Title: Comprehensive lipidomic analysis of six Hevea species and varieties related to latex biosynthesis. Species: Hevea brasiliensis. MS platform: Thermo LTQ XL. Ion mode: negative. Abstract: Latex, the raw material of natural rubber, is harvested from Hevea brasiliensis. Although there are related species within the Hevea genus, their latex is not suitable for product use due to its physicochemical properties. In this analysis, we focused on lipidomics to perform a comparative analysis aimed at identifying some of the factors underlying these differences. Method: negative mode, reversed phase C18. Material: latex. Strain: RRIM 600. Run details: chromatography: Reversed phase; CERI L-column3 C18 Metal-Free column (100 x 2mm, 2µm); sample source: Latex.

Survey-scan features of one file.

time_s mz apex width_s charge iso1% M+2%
18 501.1 6.1e3 14 1 43 -
25 210.9 3.6e3 27 - - -
29 295.0 1.6e3 11 - - -
30 544.1 2.4e3 7 - - -
31 233.2 6.4e3 17 - - -
41 250.2 3.0e3 36 - - -
44 880.4 2.6e3 21 - - -
45 1190.6 2.4e3 7 - - -
46 1262.7 2.3e3 9 - - -
46 502.1 2.1e3 7 - - -
52 249.1 1.5e4 15 - - -
53 543.1 7.7e3 35 - - -
63 1146.0 2.2e3 7 - - -
66 543.1 6.8e3 17 - - -
66 210.9 2.5e3 12 - - -
73 379.1 7.1e3 7 - - -
73 341.1 4.3e4 13 1 14 -
73 377.1 2.4e4 9 - - -
73 501.1 1.2e4 13 1 32 27
73 411.1 4.5e3 17 - - -
73 425.1 3.9e3 58 - - -
73 387.1 3.9e3 20 - - -
77 1146.0 2.6e3 23 - - -
77 1262.7 2.4e3 25 - - -
88 880.4 2.1e3 23 - - -
90 233.2 7.5e3 44 - - -
90 502.1 2.6e3 7 - - -
91 1262.7 2.4e3 8 - - -
94 543.1 7.9e3 21 - - -
101 217.8 1.5e3 10 - - -
101 210.9 3.1e3 12 - - -
104 250.1 2.2e3 8 - - -
105 233.1 7.1e3 9 - - -
113 249.1 1.5e4 63 - - -
113 233.1 4.9e3 5 - - -
118 387.0 3.1e3 10 - - -
121 211.0 2.5e3 23 - - -
121 1262.7 2.3e3 14 - - -
123 543.1 8.2e3 64 - - -
127 233.2 6.5e3 16 - - -
127 250.1 2.5e3 15 - - -
135 210.9 4.0e3 7 - - -
138 249.1 1.6e4 11 - - -
140 233.1 7.4e3 10 - - -
144 1146.0 2.7e3 72 - - -
146 425.1 6.6e3 11 - - -
149 501.1 1.2e4 18 1 43 -
155 219.8 1.7e3 22 - - -
157 249.1 1.4e4 15 - - -
159 233.2 7.1e3 65 - - -
166 249.1 1.4e4 32 - - -
166 502.1 1.9e3 11 - - -
169 519.2 2.7e3 10 - - -
171 501.2 2.8e3 5 - - -
173 529.2 5.0e3 15 - - -
173 250.2 3.1e3 7 - - -
173 1122.3 2.8e3 32 - - -
177 219.8 2.7e3 23 - - -
177 210.9 2.5e3 21 - - -
183 1146.0 3.0e3 24 - - -
187 425.1 3.1e3 26 - - -
187 543.1 7.2e3 25 - - -
188 502.1 2.5e3 10 - - -
190 250.2 2.9e3 17 - - -
190 880.4 2.0e3 8 - - -
195 249.1 1.3e4 11 - - -
201 643.1 2.2e3 9 - - -
201 250.1 2.4e3 15 - - -
203 1106.1 3.7e3 209 - - -
207 543.1 7.3e3 33 - - -
213 210.9 3.4e3 43 - - -
215 641.1 1.1e4 26 - - -
215 425.1 3.2e3 39 - - -
219 233.1 6.1e3 6 - - -
219 544.1 2.4e3 19 - - -
220 880.4 2.2e3 10 - - -
224 250.2 3.2e3 6 - - -
227 233.2 7.3e3 22 - - -
229 250.1 2.7e3 13 - - -
237 1122.3 3.4e3 197 - - -
239 249.1 1.5e4 35 1 15 -
247 1146.0 3.0e3 46 - - -
247 502.1 2.6e3 24 - - -
250 1190.6 2.0e3 4 - - -
251 543.1 8.3e3 41 - - -
252 206.1 1.5e3 10 - - -
261 544.1 2.3e3 9 - - -
261 1262.7 2.2e3 16 - - -
263 501.1 7.7e3 41 - - -
267 233.2 6.6e3 45 - - -
267 543.1 6.0e3 6 - - -
267 211.0 3.2e3 46 - - -
275 544.1 2.7e3 6 - - -
277 502.1 3.3e3 8 - - -
279 250.2 3.0e3 15 - - -
285 642.1 4.3e3 318 - - -
287 1146.0 2.2e3 17 - - -
288 543.1 8.8e3 19 - - -
289 425.1 3.7e3 36 - - -
289 210.9 3.4e3 6 - - -
291 502.1 3.2e3 15 - - -
295 544.1 2.6e3 14 - - -
297 210.9 3.2e3 12 - - -
301 543.1 7.0e3 25 - - -
301 880.4 2.2e3 8 - - -
302 502.1 3.5e3 4 - - -
305 250.2 2.6e3 16 - - -
305 387.0 2.4e3 14 - - -
315 1146.0 3.0e3 38 - - -
316 1262.7 2.5e3 31 - - -
317 641.1 1.1e4 352 - - -
317 425.1 3.7e3 30 - - -
318 210.9 2.9e3 15 - - -
323 593.2 2.2e3 9 - - -
333 543.1 6.8e3 35 - - -
333 387.0 1.9e3 8 - - -
341 1262.7 2.0e3 9 - - -
343 880.4 2.5e3 3 - - -
349 210.9 3.2e3 34 - - -
350 1262.7 2.5e3 5 - - -
354 544.1 2.5e3 19 - - -
366 543.1 7.4e3 30 - - -
366 233.2 7.1e3 84 - - -
366 1190.6 2.3e3 12 - - -
366 880.4 2.1e3 29 - - -
371 250.2 2.2e3 16 - - -
379 1122.3 2.9e3 28 - - -
383 502.1 5.4e3 55 - - -
385 210.9 3.7e3 53 - - -
388 517.1 2.5e3 14 - - -
389 233.1 7.0e3 11 - - -
389 544.1 2.6e3 35 - - -
396 250.1 3.6e3 18 - - -
398 880.4 2.0e3 22 - - -
403 543.1 7.4e3 53 - - -
405 250.2 2.7e3 9 - - -
407 1262.7 2.7e3 29 - - -
412 1106.1 3.1e3 217 - - -
417 1122.3 3.0e3 72 - - -
420 250.1 3.1e3 80 - - -
421 233.2 6.2e3 36 - - -
427 218.4 1.2e3 15 - - -
429 1146.0 2.7e3 128 - - -
430 1262.7 2.4e3 35 - - -
434 581.2 2.4e3 10 - - -
436 210.9 2.7e3 18 - - -
439 637.1 2.5e3 11 - - -
443 1190.6 2.2e3 15 - - -
445 501.1 1.7e4 139 1 38 -
449 485.3 3.2e3 8 - - -
451 503.1 3.3e3 28 - - -
452 594.1 2.7e3 14 - - -
454 325.2 1.8e3 6 - - -
456 1129.3 7.4e3 38 - - -
456 215.0 1.8e3 13 - - -
456 543.1 6.8e3 33 - - -
465 593.2 8.1e3 44 - - -
465 325.2 2.9e3 8 - - -
482 485.3 3.8e3 15 - - -
484 1262.6 2.7e3 29 - - -
484 880.4 1.9e3 23 - - -
487 485.3 3.9e3 6 - - -
488 425.1 4.6e3 112 - - -
488 250.2 2.9e3 14 - - -
492 543.1 7.4e3 152 - - -
505 1122.3 2.9e3 81 - - -
507 502.1 5.7e3 111 - - -
511 593.2 1.2e4 55 - - -
518 485.3 5.8e3 22 - - -
521 1129.3 7.3e3 159 - - -
523 573.4 2.5e4 13 1 31 -
523 503.1 5.4e3 65 - - -
529 233.2 7.2e3 114 - - -
529 642.1 3.8e3 170 - - -
531 594.2 6.0e3 152 - - -
531 425.1 4.6e3 155 - - -
531 1262.7 2.2e3 25 - - -
534 294.9 1.8e3 14 - - -
539 637.1 8.0e3 27 - - -
539 485.3 7.4e3 23 - - -
539 1163.1 2.4e3 22 - - -
539 339.3 1.7e3 20 - - -
541 210.9 2.4e3 18 - - -
548 573.4 1.8e5 15 1 26 4
548 641.4 2.3e4 13 1 24 -
548 513.4 1.6e4 13 - - -
548 590.4 1.3e4 13 - - -
548 625.4 1.2e4 13 - - -
548 572.4 1.1e4 13 - - -
548 563.4 9.9e3 13 - - -
557 503.1 4.5e3 79 - - -
559 638.1 5.0e3 61 - - -
562 593.2 1.4e4 75 - - -
564 485.3 8.1e3 25 - - -
565 325.1 2.6e3 37 - - -
573 637.1 1.0e4 119 - - -
573 486.3 3.1e3 74 - - -
573 210.9 2.3e3 12 - - -
575 621.1 2.4e3 17 - - -
582 249.1 1.6e4 213 - - -
584 638.2 4.6e3 67 - - -
584 1262.7 2.3e3 64 - - -
585 485.3 9.2e3 32 - - -
585 517.1 2.9e3 9 - - -
588 713.2 2.3e3 12 - - -
593 211.0 2.2e3 35 - - -
610 544.1 2.4e3 21 - - -
611 517.1 2.4e3 30 - - -
614 473.3 2.2e3 8 - - -
621 641.1 9.4e3 45 - - -
621 593.2 1.2e4 101 - - -
621 486.3 2.9e3 33 - - -
625 249.1 1.5e4 20 1 18 -
629 1122.3 3.0e3 133 - - -
631 1146.0 3.0e3 100 - - -
634 249.1 1.3e4 15 - - -
635 713.2 4.3e3 23 - - -
637 594.2 5.8e3 67 - - -
637 503.1 3.4e3 34 - - -
640 214.9 2.2e3 12 - - -
649 1106.1 3.4e3 265 - - -
649 757.2 3.3e3 147 - - -
654 249.1 1.4e4 15 - - -
656 729.2 3.8e3 84 - - -
658 577.2 4.2e3 60 - - -
659 233.2 5.5e3 13 - - -
661 1163.0 1.9e3 7 - - -
662 501.1 1.3e4 154 - - -
662 485.3 5.2e3 16 - - -
664 621.2 2.6e3 11 - - -
664 1262.7 2.3e3 20 - - -
668 880.4 2.0e3 17 - - -
674 577.2 3.0e3 49 - - -
674 214.9 1.5e3 14 - - -
677 543.1 6.2e3 149 - - -
680 249.1 1.5e4 31 - - -
680 641.1 9.3e3 342 - - -
680 485.3 5.4e3 11 - - -
680 503.1 3.3e3 46 - - -
686 295.1 1.6e3 17 - - -
689 233.2 6.7e3 81 - - -
689 485.3 4.5e3 18 - - -
701 477.2 2.6e3 24 - - -
701 880.4 2.0e3 11 - - -
705 250.1 2.7e3 37 - - -
711 541.2 3.2e3 10 - - -
715 1044.9 3.7e3 12 - - -
715 250.2 3.4e3 49 - - -
719 1262.7 2.9e3 30 - - -
720 485.3 5.1e3 26 - - -
720 1146.0 2.1e3 11 - - -
722 712.2 2.3e3 18 - - -
725 249.1 1.7e4 70 - - -
729 642.1 3.6e3 81 - - -
729 210.9 1.8e3 19 - - -
731 1106.1 3.0e3 113 - - -
742 729.4 2.4e4 15 - - -
742 461.3 3.2e3 24 - - -
745 797.4 2.9e3 10 - - -
751 714.2 9.8e3 71 - - -
751 502.1 4.3e3 131 - - -
754 729.2 3.5e3 89 - - -
754 477.2 2.4e3 24 - - -
754 461.4 2.3e3 11 - - -
758 789.2 3.1e3 47 - - -
763 485.3 4.4e3 20 - - -
765 517.1 2.1e3 10 - - -
767 250.1 2.5e3 18 - - -
777 503.1 2.8e3 19 - - -
778 250.2 2.8e3 23 - - -
778 235.4 1.4e3 16 - - -
783 1262.7 2.5e3 32 - - -
788 685.2 4.3e3 295 - - -
788 715.2 3.7e3 157 - - -
790 638.2 2.1e3 9 - - -
792 642.1 3.0e3 18 - - -
793 669.5 1.0e4 14 - - -
793 543.1 6.3e3 98 - - -
795 233.2 6.2e3 57 - - -
796 670.5 4.1e3 13 - - -
797 1129.3 7.8e3 242 - - -
797 425.1 5.6e3 11 - - -
797 250.1 2.3e3 20 - - -
808 517.1 2.6e3 22 - - -
808 503.2 2.4e3 12 - - -
814 425.1 3.0e3 17 - - -
815 713.2 2.5e4 121 1 58 -
815 638.1 2.7e3 10 - - -
823 713.2 2.3e4 6 - - -
824 880.4 1.7e3 6 - - -
824 477.2 2.9e3 23 - - -
825 517.1 3.0e3 42 - - -
829 653.5 5.3e3 14 - - -
834 1262.7 2.2e3 30 - - -
836 477.2 3.7e3 48 - - -
843 425.1 4.8e3 40 - - -
843 443.2 4.6e3 15 - - -
843 1106.1 3.1e3 134 - - -
843 642.1 3.0e3 54 1 65 -
850 250.2 3.4e3 81 - - -
853 502.1 4.9e3 48 - - -
855 1122.3 3.2e3 252 - - -
859 485.3 4.9e3 61 - - -
860 545.2 2.3e3 5 - - -
864 697.5 4.2e3 20 - - -
864 987.6 3.1e3 7 - - -
864 593.2 7.8e3 6 - - -
867 662.5 5.4e3 14 1 59 -
878 503.1 2.1e3 13 - - -
890 961.6 1.7e4 13 1 64 -
890 915.6 1.0e4 15 1 88 -
890 951.6 8.4e3 13 - - -
890 622.4 8.2e3 15 - - -
890 978.6 7.7e3 13 1 62 -
890 642.1 3.5e3 48 - - -
895 611.4 1.2e4 15 1 28 -
903 715.2 4.4e3 125 - - -
910 789.2 8.5e3 48 - - -
911 305.1 2.3e3 11 - - -
913 1146.0 3.0e3 197 - - -
916 501.1 1.3e4 258 - - -
929 1262.7 2.1e3 54 - - -
935 503.1 2.2e3 21 - - -
943 735.2 2.0e3 28 - - -
943 880.4 1.9e3 17 - - -
943 557.2 1.4e3 14 - - -
945 881.2 2.4e3 20 - - -
946 485.3 4.3e3 80 - - -
947 233.2 6.5e3 172 - - -
954 425.1 3.8e3 26 - - -
957 642.1 3.2e3 71 - - -
960 805.2 3.6e3 67 - - -
965 250.2 2.4e3 13 - - -
967 693.4 3.6e3 25 - - -
970 880.4 2.0e3 22 - - -
972 369.3 2.8e3 8 - - -
973 502.1 5.2e3 176 - - -
973 517.1 3.7e3 62 - - -
978 789.2 1.0e4 36 - - -
978 748.5 3.0e3 13 - - -
982 641.1 7.7e3 15 - - -
982 637.1 5.0e3 165 - - -
982 758.5 4.8e3 13 - - -
984 1135.7 4.8e3 11 1 76 -
984 1122.3 3.0e3 414 - - -
985 791.5 1.0e4 17 1 55 -
985 712.5 2.7e3 12 - - -
991 543.1 6.4e3 138 - - -
993 1119.7 5.1e3 10 1 101 -
993 1262.7 3.2e3 76 - - -
999 250.2 2.4e3 34 - - -
999 833.5 1.0e4 16 1 62 -
999 985.6 3.1e3 12 - - -
999 1106.1 2.8e3 28 - - -
1004 503.1 2.4e3 43 - - -
1006 805.2 4.5e3 127 - - -
1010 695.5 2.4e4 23 1 52 -
1015 763.5 3.5e3 25 - - -
1015 791.5 3.1e3 16 - - -
1017 383.4 1.3e4 13 - - -
1024 485.3 4.5e3 91 - - -
1028 585.3 1.7e4 17 1 34 -
1030 767.5 5.2e3 19 - - -
1038 915.6 1.1e4 15 - - -
1038 1227.7 8.2e3 15 1 93 -
1042 1254.8 1.3e4 21 1 77 -
1042 961.6 9.7e3 18 - - -
1042 1191.8 5.6e3 12 - - -
1042 794.5 4.2e3 21 - - -
1046 249.1 1.7e4 295 1 16 -
1046 641.1 8.3e3 470 1 30 -
1052 501.1 1.2e4 102 - - -
1056 828.6 3.7e3 14 - - -
1060 671.5 1.6e4 27 1 36 -
1064 786.6 2.1e4 20 1 45 -
1064 776.5 1.3e4 20 1 43 -
1064 740.6 1.1e4 17 1 45 -
1068 697.5 5.5e4 24 1 41 10
1068 803.6 1.1e4 20 1 40 -
1068 765.5 9.0e3 24 - - -
1068 793.5 8.9e3 20 - - -
1068 782.5 4.5e3 20 - - -
1072 755.4 3.0e3 42 - - -
1083 425.1 4.9e3 101 - - -
1085 485.3 5.4e3 79 - - -
1085 1106.1 3.3e3 157 - - -
1101 1146.0 2.8e3 253 - - -
1109 1173.8 9.2e3 15 1 92 -
1109 790.2 8.2e3 117 - - -
1109 795.6 6.8e3 39 1 54 -
1118 673.5 1.3e4 28 1 48 -
1118 250.1 2.4e3 53 - - -
1122 1175.8 8.2e4 20 1 90 -
1122 1221.8 6.6e4 20 1 82 -
1122 1211.8 3.1e4 16 1 69 -
1122 1238.8 3.0e4 12 1 80 -
1122 989.6 1.2e4 24 1 65 -
1122 1214.8 8.4e3 20 - - -
1126 1057.6 2.2e3 20 - - -
1126 210.9 1.7e3 45 - - -
